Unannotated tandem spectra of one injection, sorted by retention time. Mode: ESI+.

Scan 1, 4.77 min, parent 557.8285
      m/z      相対強度
-------------------
  133.088       999

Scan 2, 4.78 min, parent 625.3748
      m/z      相対強度
-------------------
  579.335        16
  623.349        22
  625.377       999

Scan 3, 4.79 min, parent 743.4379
      m/z      相対強度
-------------------
  740.387        54
  740.899        43
  741.433        75
  743.437       999

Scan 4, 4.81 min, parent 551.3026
      m/z      相対強度
-------------------
  115.963        67
  479.268        50
  493.296       123
  549.288       123
  551.304       999

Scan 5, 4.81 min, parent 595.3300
      m/z      相対強度
-------------------
  523.315        36
  524.300        34
  537.317        65
  593.290        53
  595.329       999

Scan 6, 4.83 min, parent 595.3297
      m/z      相対強度
-------------------
  133.089        26
  144.078        30
  166.089        26
  177.114        32
  391.192        26
  523.308        35
  537.322        69
  593.294        39
  595.329       999

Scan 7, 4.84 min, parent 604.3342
      m/z      相対強度
-------------------
  133.087        49
  144.076        35
  166.093        36
  177.112        36
  601.835        42
  604.334       999

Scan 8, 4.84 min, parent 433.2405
      m/z      相対強度
-------------------
  361.218       186
  375.236       143
  376.242        50
  431.222        56
  433.239       999

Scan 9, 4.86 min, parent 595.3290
      m/z      相対強度
-------------------
  523.310        36
  537.326        68
  593.311        82
  595.330       999

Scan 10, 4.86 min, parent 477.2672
      m/z      相対強度
-------------------
  177.111        46
  303.114        48
  405.241       179
  406.242        51
  419.257       100
  420.268        46
  475.251        80
  477.266       999

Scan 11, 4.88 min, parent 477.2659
      m/z      相対強度
-------------------
  177.114        42
  403.235        46
  405.247       172
  406.249        55
  419.264       211
  475.251        75
  477.266       999

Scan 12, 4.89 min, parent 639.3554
      m/z      相対強度
-------------------
  166.093        39
  581.352        81
  582.360        34
  637.311       165
  639.355       999

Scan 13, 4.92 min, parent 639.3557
      m/z      相対強度
-------------------
  133.087        59
  144.076        34
  177.114        34
  581.351        35
  637.336       103
  639.354       999

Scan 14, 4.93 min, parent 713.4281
      m/z      相対強度
-------------------
  711.410        35
  713.428       999

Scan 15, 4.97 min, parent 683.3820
      m/z      相対強度
-------------------
  144.076        57
  177.114        41
  681.329       159
  683.381       999

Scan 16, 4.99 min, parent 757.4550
      m/z      相対強度
-------------------
  755.431        34
  757.454       999

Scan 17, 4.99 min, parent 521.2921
      m/z      相対強度
-------------------
  449.272        60
  463.286       135
  464.285        40
  519.286        69
  521.294       999

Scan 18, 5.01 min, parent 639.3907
      m/z      相対強度
-------------------
  639.391       999

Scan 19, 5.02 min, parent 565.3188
      m/z      相対強度
-------------------
  493.301        59
  507.313       129
  508.315        33
  565.317       999

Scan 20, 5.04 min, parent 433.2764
      m/z      相対強度
-------------------
  387.230        47
  431.225       148
  433.276       999

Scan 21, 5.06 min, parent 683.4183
      m/z      相対強度
-------------------
  681.349        19
  683.417       999

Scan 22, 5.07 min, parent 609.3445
      m/z      相対強度
-------------------
  271.060        47
  537.327        55
  551.342       129
  552.339        36
  607.328        77
  609.345       999

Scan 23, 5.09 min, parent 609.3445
      m/z      相対強度
-------------------
  537.323        40
  551.341       101
  552.346        28
  607.332        72
  609.345       999

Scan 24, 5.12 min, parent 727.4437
      m/z      相対強度
-------------------
  725.382        37
  727.444       999

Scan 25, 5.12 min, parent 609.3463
      m/z      相対強度
-------------------
  551.336        59
  607.332       134
  609.345       999

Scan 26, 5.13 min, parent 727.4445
      m/z      相対強度
-------------------
  725.419        18
  727.443       999

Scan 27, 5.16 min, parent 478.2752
      m/z      相対強度
-------------------
  475.283        82
  475.762        58
  478.274       999

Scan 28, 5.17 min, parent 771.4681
      m/z      相対強度
-------------------
  769.423        29
  771.467       999

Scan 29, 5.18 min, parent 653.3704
      m/z      相対強度
-------------------
  581.352        52
  595.366        85
  651.358       107
  653.372       999

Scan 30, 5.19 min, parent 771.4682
      m/z      相対強度
-------------------
  769.378        31
  769.445        60
  771.468       999

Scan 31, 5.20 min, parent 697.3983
      m/z      相対強度
-------------------
  639.402        49
  695.355        42
  697.398       999

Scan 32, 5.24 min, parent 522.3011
      m/z      相対強度
-------------------
  133.087        61
  317.065        71
  519.314       119
  519.795        64
  520.316        86
  522.301       999

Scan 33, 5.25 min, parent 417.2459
      m/z      相対強度
-------------------
  416.237       115
  417.244       999

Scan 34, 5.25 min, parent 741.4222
      m/z      相対強度
-------------------
  683.422        54
  739.384       161
  741.421       999

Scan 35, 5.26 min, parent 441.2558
      m/z      相対強度
-------------------
  441.256       999

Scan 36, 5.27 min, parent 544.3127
      m/z      相対強度
-------------------
  147.103        42
  442.477        41
  541.790        41
  542.391        70
  544.314       999

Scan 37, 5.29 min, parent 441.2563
      m/z      相対強度
-------------------
  133.086        66
  305.120        75
  441.257       999

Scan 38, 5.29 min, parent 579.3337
      m/z      相対強度
-------------------
  133.088        58
  507.316        50
  508.319        56
  521.337        99
  577.317        91
  579.333       999

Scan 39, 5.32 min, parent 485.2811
      m/z      相対強度
-------------------
  397.229        43
  482.269        40
  482.776        75
  485.280       999

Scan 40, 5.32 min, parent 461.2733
      m/z      相対強度
-------------------
  133.085       110
  431.246        69
  461.269       999

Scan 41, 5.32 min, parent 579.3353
      m/z      相対強度
-------------------
  133.089        52
  271.059        94
  521.322        61
  522.336        55
  577.318       116
  579.336       999

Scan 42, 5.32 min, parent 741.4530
      m/z      相対強度
-------------------
  739.371        65
  741.458       999

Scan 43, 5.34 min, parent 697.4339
      m/z      相対強度
-------------------
  133.084        12
  695.419        35
  697.434       999

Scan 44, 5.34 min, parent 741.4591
      m/z      相対強度
-------------------
  739.390        23
  741.459       999

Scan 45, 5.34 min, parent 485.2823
      m/z      相対強度
-------------------
  191.126        59
  482.270        70
  482.770        47
  483.273        86
  485.280       999

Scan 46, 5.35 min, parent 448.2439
      m/z      相対強度
-------------------
  133.088       164
  448.246       999

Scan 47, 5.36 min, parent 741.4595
      m/z      相対強度
-------------------
  739.439        30
  741.460       999

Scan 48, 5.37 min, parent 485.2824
      m/z      相対強度
-------------------
  183.141        54
  482.773       104
  485.282       999

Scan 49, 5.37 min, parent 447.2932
      m/z      相対強度
-------------------
  447.292       999

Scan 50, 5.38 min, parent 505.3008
      m/z      相対強度
-------------------
  133.086       203
  151.085        66
  447.259        91
  503.256        84
  503.287        63
  505.298       999

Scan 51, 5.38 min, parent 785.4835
      m/z      相対強度
-------------------
  783.416        30
  785.485       999

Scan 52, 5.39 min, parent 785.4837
      m/z      相対強度
-------------------
  783.397        41
  785.486       999

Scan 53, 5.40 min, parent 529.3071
      m/z      相対強度
-------------------
  133.087        55
  166.089        45
  483.263        45
  526.291        40
  526.801        51
  527.297        55
  529.308       999

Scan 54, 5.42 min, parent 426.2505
      m/z      相対強度
-------------------
  426.251       999
  426.750       400

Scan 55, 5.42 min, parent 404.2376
      m/z      相対強度
-------------------
  403.220       145
  404.237       999

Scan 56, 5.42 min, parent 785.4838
      m/z      相対強度
-------------------
  783.470        85
  785.486       999

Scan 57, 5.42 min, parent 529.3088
      m/z      相対強度
-------------------
  133.086        83
  174.071        44
  526.302        50
  529.307       999

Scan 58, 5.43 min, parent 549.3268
      m/z      相対強度
-------------------
  117.959        55
  549.324       999

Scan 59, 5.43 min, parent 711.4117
      m/z      相対強度
-------------------
  709.395        66
  711.415       999

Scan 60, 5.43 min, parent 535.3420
      m/z      相対強度
-------------------
  439.253        51
  489.305        36
  535.344       999

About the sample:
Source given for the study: Homo sapiens
Mass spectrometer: maXis
Preparation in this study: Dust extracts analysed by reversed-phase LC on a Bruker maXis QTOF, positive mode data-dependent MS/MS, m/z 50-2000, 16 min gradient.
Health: no asthma
Material: child mattress dust
Data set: Mattress Dust
